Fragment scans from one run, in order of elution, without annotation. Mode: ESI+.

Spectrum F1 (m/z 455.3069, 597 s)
mz|rel. int.
85.028|0.04
115.047|0.03
120.079|0.04
165.090|0.15
172.984|0.05
173.020|1.00
174.024|0.09
191.029|0.06
209.080|0.06
211.083|0.04
265.192|0.03
397.336|0.03
437.298|0.04
453.327|0.05

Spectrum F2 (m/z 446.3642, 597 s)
mz|rel. int.
137.095|0.06
149.093|0.10
151.073|0.25
163.110|0.12
165.090|1.00
166.093|0.14
167.070|0.11
175.110|0.10
177.091|0.13
177.127|0.04
189.090|0.09
191.106|0.25
199.109|0.05
203.107|0.12
203.143|0.04
205.123|0.15
231.137|0.04
427.354|0.05

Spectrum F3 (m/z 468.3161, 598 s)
mz|rel. int.
123.081|0.04
133.094|0.03
187.008|0.06
187.036|1.00
188.039|0.11
209.076|0.04
319.265|0.07
379.321|0.03
468.318|0.19

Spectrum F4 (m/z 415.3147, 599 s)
mz|rel. int.
105.068|0.14
109.102|0.11
119.083|0.12
133.099|0.13
137.058|0.28
145.101|0.12
147.115|0.27
157.101|0.43
159.115|0.26
171.115|0.11
175.109|0.21
177.089|0.11
197.134|0.13
253.195|1.00
254.194|0.14
271.204|0.75
272.211|0.15
413.320|0.14

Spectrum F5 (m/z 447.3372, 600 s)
mz|rel. int.
135.081|0.04
149.095|0.18
150.066|0.07
151.074|1.00
152.076|0.08
163.111|0.05
165.090|0.43
166.094|0.06
173.092|0.04
175.111|0.06
177.089|0.14
191.105|0.38
203.105|0.07
203.141|0.05
205.123|0.14
219.136|0.06
231.138|0.06
400.330|0.07

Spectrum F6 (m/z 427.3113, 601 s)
mz|rel. int.
107.087|0.09
120.079|0.08
133.100|0.10
135.115|0.11
149.094|0.26
149.132|0.12
151.074|1.00
159.116|0.10
164.080|0.08
165.092|0.43
166.090|0.10
177.090|0.10
187.142|0.10
189.161|0.09
191.105|0.45
191.181|0.11
192.115|0.09
221.116|0.14

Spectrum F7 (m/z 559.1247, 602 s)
mz|rel. int.
109.103|0.03
120.089|0.02
135.078|0.03
223.065|0.03
224.064|0.03
225.060|0.09
226.047|0.03
227.043|0.03
228.047|0.03
285.011|0.04
286.013|0.03
299.058|0.05
300.065|0.03
301.057|0.09
311.222|0.02
356.069|0.03
357.067|0.03
559.132|1.00

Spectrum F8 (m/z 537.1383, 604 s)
mz|rel. int.
167.055|0.17
223.063|0.57
225.043|0.83
226.040|0.19
267.000|0.22
268.975|0.10
281.051|0.13
285.010|0.78
286.007|0.22
299.062|0.73
300.062|0.24
301.059|0.12
303.020|0.17
355.069|0.69
356.072|0.25
357.073|0.13
371.095|0.11
535.270|1.00

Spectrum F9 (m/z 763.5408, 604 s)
mz|rel. int.
123.041|0.05
145.102|0.07
159.116|0.05
184.072|0.38
215.176|0.06
245.157|0.09
309.260|0.49
310.263|0.11
319.242|0.08
337.251|0.39
338.255|0.08
355.265|1.00
356.269|0.35
357.275|0.10
358.286|0.06
373.269|0.32
374.276|0.11
391.289|0.19

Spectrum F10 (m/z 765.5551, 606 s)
mz|rel. int.
95.083|0.08
215.180|0.12
221.152|0.10
309.258|0.41
310.262|0.12
337.251|0.31
338.259|0.09
340.272|0.07
355.262|1.00
356.265|0.24
357.278|0.91
358.281|0.17
373.273|0.50
374.245|0.07
374.275|0.20
391.290|0.20
392.287|0.15
729.546|0.08

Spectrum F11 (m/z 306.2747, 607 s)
mz|rel. int.
109.096|0.30
110.098|0.47
124.074|1.00
136.063|0.28
136.080|0.29
143.087|0.43
159.109|0.42
173.136|0.26
185.137|0.45
235.204|0.39
278.285|0.30

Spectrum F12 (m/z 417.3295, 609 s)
mz|rel. int.
121.096|0.11
137.059|0.44
138.066|0.08
147.121|0.08
149.128|0.07
159.117|0.15
161.132|0.93
162.135|0.09
163.075|0.11
163.109|0.08
177.090|0.32
185.132|0.07
191.103|0.27
255.210|1.00
256.213|0.14
273.221|0.87
274.226|0.28
417.335|0.11

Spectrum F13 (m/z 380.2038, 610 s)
mz|rel. int.
131.001|0.20
143.000|0.14
161.010|0.14
167.039|0.20
169.014|0.21
170.990|0.14
171.020|0.14
174.991|0.44
176.983|0.14
181.051|0.21
185.011|0.43
187.008|0.14
189.006|1.00
191.000|0.26
195.068|0.22
199.023|0.31
203.020|0.32
209.076|0.18

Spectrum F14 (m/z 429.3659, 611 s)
mz|rel. int.
109.095|0.05
113.054|0.03
120.080|0.20
121.082|0.04
123.034|0.04
149.096|1.00
150.097|0.17
151.072|0.05
165.088|0.10
166.089|0.13
177.158|0.04
181.084|0.04
189.135|0.04
191.108|0.08
205.132|0.03
211.103|0.05
229.122|0.04
427.349|0.05

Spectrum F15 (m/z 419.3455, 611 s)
mz|rel. int.
136.051|0.08
137.059|1.00
138.064|0.14
149.095|0.05
150.067|0.03
161.131|0.04
163.075|0.20
177.090|0.88
178.094|0.09
191.106|0.28
192.111|0.05
255.209|0.06
273.219|0.05

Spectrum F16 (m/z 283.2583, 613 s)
mz|rel. int.
81.069|0.19
93.068|0.27
95.083|0.41
97.064|0.29
97.098|0.20
102.090|0.13
107.083|1.00
109.099|0.28
111.080|0.31
116.107|0.11
121.100|0.44
125.094|0.13
135.115|0.59
136.120|0.10
139.110|0.23
149.132|0.26
150.133|0.10
163.148|0.25

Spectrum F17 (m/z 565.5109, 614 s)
mz|rel. int.
95.085|0.15
97.100|0.17
107.084|0.14
109.099|0.20
111.116|0.16
121.100|0.28
123.115|0.12
125.094|0.12
135.116|0.32
139.111|0.19
149.132|0.29
153.127|0.21
163.146|0.20
177.163|0.21
247.241|0.74
248.246|0.13
265.252|1.00
266.258|0.19

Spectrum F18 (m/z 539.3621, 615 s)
mz|rel. int.
223.067|0.04
239.035|0.04
256.262|0.12
282.274|0.04
283.264|0.04
284.292|0.06
285.006|0.06
299.063|0.04
311.289|0.05
379.157|0.05
395.255|1.00
396.259|0.24
397.257|0.04
399.176|0.07
536.266|0.10
537.283|0.20
537.402|0.07
539.370|0.56

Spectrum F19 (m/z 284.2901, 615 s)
mz|rel. int.
81.070|0.03
83.086|0.03
88.074|0.04
91.052|0.03
93.066|0.06
95.085|0.07
97.064|0.04
97.098|0.05
102.089|0.11
107.084|0.12
109.101|0.05
111.078|0.03
116.106|0.06
121.099|0.10
135.117|0.07
177.161|0.04
200.202|0.03
284.294|1.00

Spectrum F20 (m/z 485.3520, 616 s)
mz|rel. int.
85.026|0.12
123.081|0.14
147.996|0.12
151.107|0.12
203.068|0.31
209.046|0.11
209.076|0.23
211.872|0.11
223.097|0.18
228.228|0.22
265.186|0.12
281.087|0.11
283.267|0.13
358.234|0.12
467.337|0.13
482.352|0.19
483.346|1.00
483.426|0.18

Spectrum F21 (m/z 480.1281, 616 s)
mz|rel. int.
108.092|0.53
131.986|0.64
137.056|0.73
142.987|0.54
153.990|0.72
163.991|0.60
165.020|0.50
204.018|0.48
209.877|0.61
212.898|0.69
226.910|0.50
237.118|0.71
246.900|0.62
258.910|0.50
266.911|0.50
278.905|0.65
317.242|1.00
320.959|0.51

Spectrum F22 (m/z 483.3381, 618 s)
mz|rel. int.
85.017|0.06
95.081|0.06
107.086|0.08
135.114|0.05
140.988|0.06
159.113|0.05
209.079|0.08
237.110|0.05
249.116|0.05
256.270|0.06
283.261|0.06
337.164|0.05
339.216|0.05
445.303|0.07
481.258|0.09
481.365|1.00

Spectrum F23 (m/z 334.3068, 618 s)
mz|rel. int.
93.071|0.07
95.083|0.22
98.061|0.06
109.101|0.10
121.062|0.08
128.104|0.06
135.114|0.05
147.117|0.07
151.108|0.13
152.108|0.16
154.121|0.07
167.127|0.11
182.149|0.06
220.880|0.08
236.876|0.08
278.261|0.08
332.338|0.07
334.308|1.00

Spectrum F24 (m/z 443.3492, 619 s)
mz|rel. int.
123.039|0.13
135.116|0.16
137.094|0.08
149.137|0.09
163.112|0.13
165.090|1.00
166.091|0.13
175.110|0.13
177.089|0.10
185.131|0.09
187.079|0.10
191.106|0.26
197.078|0.08
203.104|0.10
203.138|0.12
205.123|0.29
223.093|0.09
339.231|0.13

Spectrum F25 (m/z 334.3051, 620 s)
mz|rel. int.
91.052|0.28
93.068|0.47
95.084|0.74
107.083|0.64
109.067|0.28
109.101|1.00
110.058|0.37
123.119|0.34
131.086|0.36
135.116|0.61
137.133|0.40
138.128|0.35
151.112|0.43
152.107|0.33
154.124|0.60
166.121|0.34
182.152|0.49
278.249|0.54

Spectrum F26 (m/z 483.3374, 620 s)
mz|rel. int.
121.066|0.06
143.971|0.05
169.971|0.05
171.085|0.06
171.979|0.05
181.081|0.07
189.130|0.05
227.104|0.09
282.282|0.05
317.250|0.06
326.970|0.05
329.770|0.05
339.221|0.06
351.174|0.06
481.365|0.85
483.343|1.00

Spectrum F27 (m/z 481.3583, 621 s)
mz|rel. int.
85.027|0.05
105.073|0.02
110.094|0.02
143.973|0.03
149.005|0.02
153.998|0.02
157.015|0.04
167.007|0.03
224.030|0.02
251.091|0.03
277.149|0.02
291.155|0.03
295.145|0.02
317.237|0.02
479.370|0.03
481.364|1.00

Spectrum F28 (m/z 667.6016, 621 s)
mz|rel. int.
194.164|0.03
223.095|0.03
251.122|0.04
311.109|0.05
334.263|0.05
334.310|1.00
335.216|0.04
335.314|0.30
336.319|0.05
410.311|0.05
622.023|0.24
623.037|0.03
665.475|0.07

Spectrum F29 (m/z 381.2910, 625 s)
mz|rel. int.
130.998|0.35
143.000|0.21
153.021|0.29
157.015|0.29
170.994|0.47
171.032|0.21
174.989|0.68
176.984|0.22
181.053|0.28
185.009|0.56
187.002|0.23
189.005|1.00
191.001|0.24
193.049|0.18
195.067|0.28
199.026|0.58
201.019|0.25
203.019|0.57

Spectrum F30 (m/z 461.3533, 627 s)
mz|rel. int.
137.095|0.09
149.096|0.08
163.109|0.04
164.084|0.09
165.090|1.00
166.095|0.15
177.089|0.07
189.091|0.04
189.130|0.03
191.108|0.09
203.105|0.07
203.138|0.03
205.123|0.18
219.135|0.03

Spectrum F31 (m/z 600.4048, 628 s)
mz|rel. int.
145.100|0.24
147.078|0.14
157.101|0.14
163.112|0.19
165.091|0.56
181.121|0.22
197.132|0.13
203.143|0.26
207.140|0.17
221.154|1.00
222.158|0.16
234.163|0.17
247.168|0.21
287.201|0.15
299.200|0.25
340.239|0.33
352.236|0.19
440.289|0.30

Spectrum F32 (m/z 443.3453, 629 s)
mz|rel. int.
109.101|0.07
121.101|0.06
123.112|0.06
137.095|0.14
149.095|0.20
149.130|0.06
150.099|0.06
163.072|0.06
165.089|1.00
166.093|0.15
175.111|0.06
177.093|0.17
189.128|0.09
203.106|0.09
203.141|0.06
205.123|0.17
206.126|0.11
443.348|0.14

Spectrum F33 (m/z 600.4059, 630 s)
mz|rel. int.
133.100|0.08
145.099|0.09
147.079|0.10
159.115|0.08
163.110|0.08
165.090|0.56
171.116|0.09
181.121|0.10
203.142|0.26
207.137|0.08
221.153|1.00
222.156|0.12
247.169|0.16
287.200|0.12
299.200|0.09
325.217|0.09
340.240|0.16
440.293|0.09

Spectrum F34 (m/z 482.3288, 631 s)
mz|rel. int.
151.076|0.08
159.004|0.07
165.089|0.16
186.062|0.28
187.070|0.20
207.099|0.11
213.085|0.10
227.103|0.47
256.260|0.10
283.264|0.11
284.947|0.08
295.119|0.08
311.139|0.07
319.259|1.00
320.261|0.16

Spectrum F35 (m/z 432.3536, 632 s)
mz|rel. int.
120.082|0.04
123.112|0.03
135.076|0.06
150.065|0.11
151.074|1.00
152.078|0.13
164.083|0.04
173.089|0.03
175.072|0.04
191.106|0.32
205.116|0.03
206.117|0.03
219.143|0.03
231.137|0.03
327.221|0.03
414.344|0.34
415.346|0.15
416.356|0.03

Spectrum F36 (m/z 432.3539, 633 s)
mz|rel. int.
150.066|0.23
151.074|1.00
152.079|0.14
164.081|0.04
175.072|0.03
177.089|0.03
189.092|0.05
191.106|0.32
192.108|0.04
414.349|0.57
415.350|0.14

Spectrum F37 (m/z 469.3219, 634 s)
mz|rel. int.
146.058|0.04
159.092|0.09
187.036|1.00
188.040|0.11
188.070|0.13
193.082|0.04
205.078|0.05
303.265|0.07
467.346|0.05
469.321|0.09

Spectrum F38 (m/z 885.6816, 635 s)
mz|rel. int.
454.341|1.00
455.345|0.30
456.347|0.04
885.692|0.10

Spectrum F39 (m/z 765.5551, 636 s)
mz|rel. int.
195.137|0.03
215.180|0.07
245.153|0.06
261.186|0.04
309.257|0.22
310.259|0.06
337.252|0.18
338.255|0.04
339.268|0.06
355.263|0.84
356.265|0.22
357.278|1.00
358.281|0.22
373.273|0.17
374.276|0.05
729.543|0.18
730.549|0.11
731.548|0.04

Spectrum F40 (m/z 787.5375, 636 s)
mz|rel. int.
126.001|0.01
184.073|0.29
185.076|0.01
357.280|0.04
358.276|0.01
395.255|0.09
396.259|0.01
397.270|0.01
415.273|0.02
433.296|0.01
454.347|0.01
524.435|0.01
524.503|0.07
525.504|0.03
526.501|0.01
771.558|0.02
787.549|1.00

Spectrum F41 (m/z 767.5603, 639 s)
mz|rel. int.
147.116|0.03
189.165|0.03
215.180|0.07
221.150|0.03
247.171|0.04
261.187|0.04
309.257|0.10
337.251|0.08
339.267|0.05
355.261|0.35
356.266|0.11
357.278|1.00
358.282|0.23
373.273|0.11
374.277|0.04
729.545|0.08
730.538|0.03

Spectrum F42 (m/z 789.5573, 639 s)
mz|rel. int.
184.072|1.00
185.075|0.11
186.082|0.03
415.280|0.04
787.357|0.03
787.549|0.55
789.565|0.50

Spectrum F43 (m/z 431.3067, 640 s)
mz|rel. int.
137.060|0.08
150.067|0.25
151.075|1.00
152.075|0.08
165.086|0.07
166.093|0.05
175.071|0.04
177.091|0.20
178.093|0.05
189.090|0.16
191.106|0.27
192.104|0.04
203.104|0.07
205.123|0.06
217.121|0.08
414.296|0.04
414.349|0.39
415.357|0.08

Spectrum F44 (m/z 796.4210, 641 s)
mz|rel. int.
109.104|0.06
133.097|0.08
184.072|0.13
186.074|0.11
187.137|0.06
195.002|0.06
223.095|0.06
275.197|0.06
279.132|0.06
367.298|0.06
422.155|0.16
425.144|0.06
437.195|0.07
762.432|0.06
778.425|1.00
779.426|0.28
780.426|0.08
794.512|0.08

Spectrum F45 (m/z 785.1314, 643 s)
mz|rel. int.
184.074|1.00
185.073|0.11
312.280|0.04
315.237|0.03
365.206|0.04
506.493|0.03
524.498|0.38
525.505|0.18

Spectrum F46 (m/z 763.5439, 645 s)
mz|rel. int.
184.071|0.17
185.073|0.05
215.179|0.07
245.153|0.05
261.181|0.04
309.259|0.18
310.263|0.07
337.251|0.25
338.256|0.06
355.263|1.00
356.267|0.21
357.279|0.33
358.281|0.11
359.291|0.05
373.277|0.18
374.272|0.04
727.523|0.07
728.530|0.05

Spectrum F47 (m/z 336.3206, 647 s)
mz|rel. int.
82.067|0.07
95.068|0.06
97.100|0.10
98.059|0.07
98.103|0.07
105.071|0.10
135.114|0.06
137.133|0.09
182.152|0.07
185.008|0.07
210.180|0.06
220.874|0.06
238.221|0.06
252.219|0.07
280.260|0.17
336.324|1.00

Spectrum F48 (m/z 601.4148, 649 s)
mz|rel. int.
145.100|0.18
151.074|0.11
157.099|0.11
159.117|0.10
163.111|0.10
165.090|0.52
181.122|0.14
197.131|0.10
203.143|0.33
221.153|1.00
222.157|0.17
247.169|0.11
287.201|0.11
313.216|0.09
325.217|0.13
340.241|0.25
352.241|0.10
440.295|0.11

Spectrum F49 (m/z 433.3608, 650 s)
mz|rel. int.
123.078|0.03
151.074|1.00
152.078|0.10
177.091|0.03
191.105|0.15
205.121|0.05

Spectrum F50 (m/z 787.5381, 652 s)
mz|rel. int.
184.073|1.00
185.078|0.10
312.292|0.07
413.263|0.08
524.505|0.25
525.506|0.12
526.504|0.03
787.546|0.58

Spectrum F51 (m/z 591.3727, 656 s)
mz|rel. int.
104.106|0.06
123.116|0.06
142.937|0.53
193.091|0.07
195.119|0.06
204.046|0.34
205.055|0.07
206.063|1.00
207.063|0.16
208.067|0.07
218.063|0.13
234.059|0.09
277.215|0.08
307.076|0.63
308.074|0.09
470.344|0.87
471.349|0.28
573.371|0.25

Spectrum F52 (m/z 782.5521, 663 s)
mz|rel. int.
125.094|0.07
126.023|0.09
147.112|0.08
184.074|0.71
211.148|0.09
287.209|0.07
312.302|0.07
321.252|0.07
329.154|0.09
339.269|0.27
354.187|0.07
370.315|0.13
464.230|0.07
464.284|1.00
465.288|0.30
466.286|0.09
524.503|0.25
525.505|0.09

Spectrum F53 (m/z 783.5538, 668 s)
mz|rel. int.
126.022|0.13
184.073|0.58
208.061|0.09
215.181|0.10
229.158|0.06
243.206|0.05
297.217|0.06
302.138|0.06
316.157|0.06
318.167|0.04
321.261|0.05
328.158|0.07
339.266|0.23
340.270|0.05
357.280|0.05
464.282|1.00
465.286|0.25
466.272|0.08

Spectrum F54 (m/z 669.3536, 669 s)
mz|rel. int.
95.087|0.03
231.108|0.03
286.028|0.19
288.020|0.06
306.279|1.00
307.283|0.18
318.059|0.11
320.047|0.06
346.086|0.07
364.091|0.14
365.101|0.04
366.103|0.04
496.475|0.09
622.028|0.09

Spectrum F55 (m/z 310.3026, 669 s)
mz|rel. int.
109.077|0.85
136.060|0.79
177.098|0.82
219.867|1.00
236.883|0.99

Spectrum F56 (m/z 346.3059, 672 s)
mz|rel. int.
84.080|0.05
109.102|0.06
112.076|0.24
122.092|0.04
151.097|0.05
165.089|0.08
166.120|0.10
177.090|0.04
178.120|0.06
318.317|0.05
346.310|1.00

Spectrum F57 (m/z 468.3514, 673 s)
mz|rel. int.
155.014|0.02
165.090|0.08
174.149|0.02
186.068|0.21
205.131|0.03
305.277|0.15
306.286|0.03
345.128|0.03
466.363|0.03
468.358|1.00

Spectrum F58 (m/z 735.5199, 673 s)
mz|rel. int.
151.076|0.09
165.091|0.09
177.087|0.04
184.074|0.05
217.121|0.04
231.134|0.04
413.343|0.04
468.363|0.07
592.437|1.00
593.435|0.32
594.442|0.11
610.446|0.67
611.455|0.24
612.456|0.11
717.523|0.50
718.442|0.04
718.528|0.25
719.523|0.10

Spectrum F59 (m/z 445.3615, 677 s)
mz|rel. int.
137.096|0.04
149.095|0.05
163.112|0.03
164.083|0.23
165.090|1.00
166.093|0.10
175.109|0.03
177.091|0.07
189.091|0.05
189.126|0.03
191.106|0.11
203.107|0.10
203.144|0.04
205.123|0.17
219.140|0.03
231.138|0.06
428.366|0.14
429.365|0.05

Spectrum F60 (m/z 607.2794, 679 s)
mz|rel. int.
153.079|0.05
165.130|0.05
179.106|0.04
236.241|0.06
334.245|0.04
335.240|0.07
369.919|0.04
421.956|0.05
533.405|0.05
547.139|0.04
547.268|0.30
548.280|0.08
604.474|0.05
605.417|0.04
605.479|0.04
607.288|1.00

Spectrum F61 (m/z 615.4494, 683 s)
mz|rel. int.
117.093|0.17
157.103|0.15
161.131|0.17
165.088|0.17
185.095|0.19
199.022|0.19
211.086|0.17
223.093|0.23
240.113|0.17
303.231|0.16
321.197|0.16
329.245|0.87
335.215|0.46
337.234|1.00
339.250|0.64
373.199|0.15
599.471|0.22
613.439|0.63

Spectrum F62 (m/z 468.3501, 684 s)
mz|rel. int.
123.040|0.01
160.069|0.02
166.096|0.01
175.015|0.01
186.064|0.28
187.035|0.01
187.066|0.04
188.081|0.01
204.075|0.02
209.078|0.01
225.114|0.01
227.105|0.01
300.937|0.01
305.279|0.12
306.282|0.02
321.168|0.01
465.374|0.01
468.353|1.00

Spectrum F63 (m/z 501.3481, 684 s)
mz|rel. int.
95.080|0.07
141.089|0.08
175.119|0.05
193.082|0.05
398.005|0.05
403.193|0.05
420.351|0.05
483.342|0.64
484.344|0.23
501.354|1.00

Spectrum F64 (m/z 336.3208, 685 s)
mz|rel. int.
91.054|0.03
93.068|0.02
95.084|0.04
98.059|0.04
109.062|0.03
123.115|0.02
126.091|0.03
128.106|0.02
154.122|0.04
168.138|0.03
182.152|0.03
184.172|0.02
196.170|0.02
212.240|0.03
263.239|0.02
280.264|0.16
281.269|0.02
336.326|1.00

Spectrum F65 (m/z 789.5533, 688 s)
mz|rel. int.
184.072|0.10
185.076|0.01
357.279|0.02
358.283|0.01
397.271|0.05
398.279|0.01
415.284|0.05
416.289|0.01
433.296|0.01
468.362|0.01
787.598|0.01
789.565|1.00

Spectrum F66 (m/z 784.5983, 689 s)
mz|rel. int.
184.041|0.05
184.073|0.62
185.076|0.05
195.135|0.04
339.269|0.11
357.279|1.00
358.281|0.29
359.283|0.04
713.550|0.04

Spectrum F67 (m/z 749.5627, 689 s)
mz|rel. int.
107.083|0.05
109.094|0.05
169.026|0.05
175.146|0.08
181.122|0.08
184.073|0.07
195.138|0.08
203.175|0.05
247.173|0.05
249.194|0.05
261.187|0.17
289.220|0.06
339.267|0.14
357.278|1.00
358.288|0.25
359.287|0.08
747.479|0.05
747.533|0.05

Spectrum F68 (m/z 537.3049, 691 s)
mz|rel. int.
115.967|0.05
123.082|0.07
256.265|0.13
257.261|0.05
282.276|0.08
363.180|0.05
535.273|0.12
537.311|1.00

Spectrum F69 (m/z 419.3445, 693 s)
mz|rel. int.
109.101|0.09
121.073|0.03
137.058|0.45
137.097|0.08
138.068|0.10
149.058|0.04
149.094|0.06
150.067|0.20
151.073|0.04
159.078|0.11
163.073|0.16
175.072|0.07
177.090|1.00
178.096|0.15
191.104|0.30
192.114|0.06
205.118|0.04
295.303|0.04

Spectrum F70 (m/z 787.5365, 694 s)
mz|rel. int.
184.072|1.00
185.075|0.05
357.264|0.04
787.546|0.16

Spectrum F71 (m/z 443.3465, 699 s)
mz|rel. int.
97.103|0.04
107.085|0.04
121.100|0.09
123.040|0.04
123.081|0.04
149.097|0.08
152.079|0.05
155.062|0.04
159.113|0.05
164.083|0.05
165.090|1.00
166.093|0.04
173.096|0.05
177.088|0.11
191.102|0.06
205.122|0.18
213.126|0.05
219.137|0.05

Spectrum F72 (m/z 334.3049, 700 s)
mz|rel. int.
95.084|0.05
98.057|0.10
109.063|0.03
110.094|0.06
111.111|0.03
124.077|0.07
137.079|0.03
137.094|0.02
138.093|0.05
150.091|0.03
152.105|0.03
164.150|0.03
182.156|0.03
200.854|0.04
236.885|0.06
280.299|0.04
306.317|0.08
334.308|1.00

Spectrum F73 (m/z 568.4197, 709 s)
mz|rel. int.
119.084|0.36
131.084|0.26
133.100|0.40
143.084|0.37
145.100|1.00
147.114|0.26
157.100|0.63
159.117|0.59
171.117|0.42
173.135|0.32
183.116|0.44
185.132|0.40
191.142|0.30
197.134|0.50
198.136|0.25
199.148|0.34
209.134|0.40
211.147|0.34

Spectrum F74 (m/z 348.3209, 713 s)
mz|rel. int.
83.085|0.05
86.098|0.07
109.099|0.09
123.079|0.05
138.091|0.14
154.123|0.06
166.125|0.05
187.068|0.06
278.263|0.05
280.270|0.05
348.325|1.00

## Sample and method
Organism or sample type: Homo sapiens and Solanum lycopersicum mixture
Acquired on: maXis
Preparation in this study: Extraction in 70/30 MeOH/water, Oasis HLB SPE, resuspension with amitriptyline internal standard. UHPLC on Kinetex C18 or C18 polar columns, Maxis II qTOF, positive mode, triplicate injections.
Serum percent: 25
Material: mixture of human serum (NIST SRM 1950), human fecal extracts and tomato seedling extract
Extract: 70/30 methanol/water, SPE Oasis HLB
Dataset: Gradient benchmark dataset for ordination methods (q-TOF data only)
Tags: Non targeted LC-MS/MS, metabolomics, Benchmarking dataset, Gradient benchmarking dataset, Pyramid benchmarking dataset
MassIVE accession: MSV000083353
